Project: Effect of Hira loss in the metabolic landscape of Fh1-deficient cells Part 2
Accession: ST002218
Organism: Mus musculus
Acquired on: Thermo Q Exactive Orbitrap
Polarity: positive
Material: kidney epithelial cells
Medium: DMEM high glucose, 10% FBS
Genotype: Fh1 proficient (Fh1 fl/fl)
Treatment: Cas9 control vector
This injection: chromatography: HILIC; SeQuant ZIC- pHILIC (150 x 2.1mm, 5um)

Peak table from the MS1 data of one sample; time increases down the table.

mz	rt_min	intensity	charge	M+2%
136.076	9.21	8.8e5	-	-
234.108	9.21	6.2e5	-	-
212.180	9.21	3.2e5	-	-
394.189	9.21	2.4e5	-	-
155.042	9.21	2.2e5	-	-
359.200	9.21	2.0e5	-	-
492.117	9.21	1.5e5	-	-
391.189	9.21	1.3e5	-	-
120.053	9.24	5.7e5	-	-
502.275	9.24	4.2e5	-	-
120.076	9.24	2.8e5	-	-
286.139	9.24	2.8e5	-	-
439.210	9.24	2.6e5	-	-
346.031	9.24	2.3e5	-	-
120.050	9.24	2.3e5	-	-
279.100	9.24	2.1e5	-	-
410.183	9.24	1.8e5	-	-
107.070	9.24	1.5e5	-	-
450.060	9.24	1.4e5	-	-
335.157	9.24	1.4e5	-	-
393.117	9.24	1.3e5	-	-
84.044	9.26	7.7e5	-	-
97.076	9.26	5.4e5	-	-
125.071	9.26	4.6e5	-	-
448.063	9.26	4.3e5	-	-
522.290	9.26	4.1e5	1	-
288.253	9.26	3.2e5	1	-
176.092	9.26	3.0e5	-	-
219.097	9.26	2.9e5	-	-
487.279	9.26	2.6e5	-	-
103.052	9.26	1.9e5	-	-
189.087	9.26	1.6e5	-	-
438.378	9.26	1.5e5	-	-
161.092	9.28	1.3e6	-	-
358.197	9.28	8.4e5	-	-
228.123	9.28	3.9e5	-	-
143.081	9.28	3.5e5	-	-
88.112	9.28	2.7e5	-	-
466.228	9.28	2.3e5	-	-
168.069	9.28	1.7e5	-	-
281.029	9.28	1.6e5	-	-
213.094	9.30	9.8e5	-	-
331.153	9.30	8.4e5	1	-
219.047	9.30	3.9e5	-	-
98.060	9.30	3.7e5	-	-
210.089	9.30	3.5e5	-	-
234.089	9.30	2.7e5	-	-
76.039	9.30	2.3e5	-	-
380.151	9.30	2.2e5	-	-
149.117	9.30	2.1e5	-	-
422.183	9.30	2.0e5	-	-
421.199	9.30	1.6e5	-	-
330.096	9.30	1.4e5	-	-
115.086	9.30	1.2e5	-	-
120.062	9.32	1.2e6	-	-
261.120	9.32	9.6e5	-	-
121.063	9.32	7.4e5	-	-
308.114	9.32	5.5e5	-	-
212.081	9.32	4.8e5	-	-
212.182	9.32	3.7e5	-	-
221.063	9.32	3.1e5	-	-
102.058	9.32	2.9e5	-	-
102.051	9.32	2.8e5	-	-
270.148	9.32	2.6e5	-	-
120.074	9.32	2.4e5	-	-
474.169	9.32	2.1e5	-	-
382.139	9.32	1.9e5	-	-
422.126	9.32	1.4e5	-	-
441.155	9.32	1.4e5	-	-
394.352	9.32	1.4e5	-	-
391.101	9.34	1.3e6	1	-
88.076	9.34	6.8e5	-	-
120.079	9.34	5.5e5	-	-
446.066	9.34	5.3e5	1	-
488.177	9.34	4.8e5	-	-
120.028	9.34	4.4e5	-	-
212.178	9.34	3.4e5	-	-
233.063	9.34	2.6e5	-	-
212.071	9.34	2.4e5	-	-
601.192	9.34	2.3e5	-	-
260.160	9.34	1.9e5	-	-
240.170	9.34	1.2e5	-	-
283.101	9.34	1.2e5	-	-
212.087	9.36	1.1e6	-	-
602.189	9.36	7.3e5	-	-
390.105	9.36	3.9e5	-	-
120.048	9.36	1.8e5	-	-
212.138	9.36	1.5e5	-	-
307.118	9.36	1.3e5	-	-
189.123	9.36	1.3e5	-	-
247.227	9.36	1.2e5	-	-
244.079	9.38	9.2e5	-	-
304.100	9.38	3.8e5	-	-
300.129	9.38	1.4e5	-	-
332.074	9.38	1.4e5	-	-
147.080	9.38	1.3e5	-	-
505.221	9.38	1.2e5	-	-
282.118	9.40	8.2e5	-	-
252.107	9.40	2.2e5	-	-
129.138	9.40	2.1e5	-	-
